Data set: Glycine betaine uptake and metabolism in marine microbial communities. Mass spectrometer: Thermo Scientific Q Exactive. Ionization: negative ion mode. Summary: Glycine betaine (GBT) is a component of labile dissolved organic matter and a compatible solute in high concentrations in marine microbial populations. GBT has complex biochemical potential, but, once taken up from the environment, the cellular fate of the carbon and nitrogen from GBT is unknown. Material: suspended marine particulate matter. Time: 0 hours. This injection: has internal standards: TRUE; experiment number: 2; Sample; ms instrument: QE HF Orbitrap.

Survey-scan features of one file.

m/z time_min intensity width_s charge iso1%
194.031 6.22 1.1e5 11 - -
560.876 6.22 1.1e5 9 - -
146.024 6.22 8.6e4 5 - -
92.049 6.24 1.3e5 27 - -
60.978 6.27 2.3e5 30 - -
61.017 6.28 2.4e5 38 - -
60.967 6.28 1.8e5 11 - -
239.140 6.28 1.5e5 25 - -
105.935 6.28 1.1e5 17 - -
114.935 6.30 5.8e5 8 - -
61.003 6.33 4.3e5 7 - -
227.202 6.33 1.4e5 24 - -
210.059 6.35 2.4e5 79 - -
112.998 6.36 1.1e5 11 - -
216.025 6.38 2.1e5 21 - -
560.877 6.39 1.4e5 8 - -
105.935 6.44 1.5e5 11 - -
336.328 6.44 1.3e5 23 - -
114.935 6.45 5.3e5 6 - -
102.055 6.45 8.2e4 6 - -
121.051 6.47 6.6e5 5 - -
163.062 6.47 6.4e5 6 - -
82.029 6.47 5.7e5 4 - -
134.035 6.47 5.5e5 4 - -
133.051 6.47 5.3e5 5 - -
105.045 6.47 5.3e5 5 - -
147.067 6.47 5.2e5 4 - -
186.078 6.47 5.1e5 7 - -
148.051 6.47 5.0e5 4 - -
150.066 6.47 4.7e5 5 - -
123.055 6.47 4.6e5 6 - -
111.055 6.47 4.6e5 4 - -
68.013 6.47 4.4e5 4 - -
138.066 6.47 4.2e5 5 - -
159.067 6.47 4.0e5 7 - -
124.051 6.47 4.0e5 5 - -
157.051 6.47 3.9e5 5 - -
107.024 6.47 3.8e5 7 - -
131.035 6.47 3.6e5 4 - -
130.040 6.47 3.4e5 5 - -
110.035 6.47 3.3e5 4 - -
65.997 6.47 3.2e5 6 - -
96.056 6.47 2.4e5 7 - -
173.083 6.47 2.1e5 11 - -
95.024 6.47 1.8e5 12 - -
146.071 6.47 1.6e5 11 - -
111.019 6.47 1.3e5 7 - -
120.056 6.48 5.9e5 6 - -
171.067 6.48 4.0e5 7 - -
61.036 6.48 2.3e5 7 - -
61.027 6.50 3.1e5 8 - -
60.957 6.50 2.1e5 8 - -
80.916 6.50 1.0e5 12 - -
60.979 6.52 1.8e5 9 - -
325.184 6.52 8.9e4 7 - -
166.957 6.53 1.7e5 15 - -
112.984 6.53 1.1e5 16 - -
89.023 6.55 5.9e5 44 - -
115.075 6.55 2.9e5 57 - -
162.066 6.59 1.6e5 14 - -
60.957 6.63 3.1e5 60 - -
61.010 6.64 1.3e5 14 - -
146.965 6.66 1.5e5 17 - -
194.905 6.66 1.0e5 10 - -
112.998 6.67 1.1e5 17 - -
239.140 6.69 1.3e5 14 - -
130.040 6.71 4.8e5 4 - -
120.056 6.71 4.6e5 9 - -
131.035 6.71 4.2e5 8 - -
105.045 6.71 4.0e5 10 - -
171.067 6.71 3.5e5 8 - -
61.999 6.71 2.1e5 16 - -
95.024 6.72 1.5e5 9 - -
110.035 6.72 1.2e5 8 - -
239.106 6.72 9.2e4 6 - -
115.075 6.74 3.7e5 33 - -
141.000 6.74 9.9e4 39 - -
65.013 6.75 4.5e5 13 - -
228.932 6.75 3.9e5 49 - -
99.019 6.75 2.1e5 8 - -
135.030 6.75 1.9e5 26 - -
325.185 6.75 9.1e4 9 - -
198.078 6.77 1.7e5 9 - -
107.024 6.77 1.4e5 15 - -
114.935 6.78 5.9e5 11 - -
138.019 6.81 2.0e5 29 - -
63.999 6.81 1.3e5 15 - -
227.998 6.83 2.0e5 25 - -
129.091 6.83 1.5e5 13 - -
114.935 6.85 4.5e5 5 - -
166.957 6.85 9.4e4 8 - -
180.957 6.86 2.4e5 72 - -
122.035 6.88 1.5e5 12 - -
237.124 6.89 5.1e5 172 - -
82.029 6.89 3.7e5 5 - -
86.024 6.89 3.5e5 6 - -
68.013 6.89 2.3e5 6 - -
125.035 6.89 1.3e5 4 - -
311.169 6.91 1.2e5 10 - -
114.935 6.92 5.3e5 4 - -
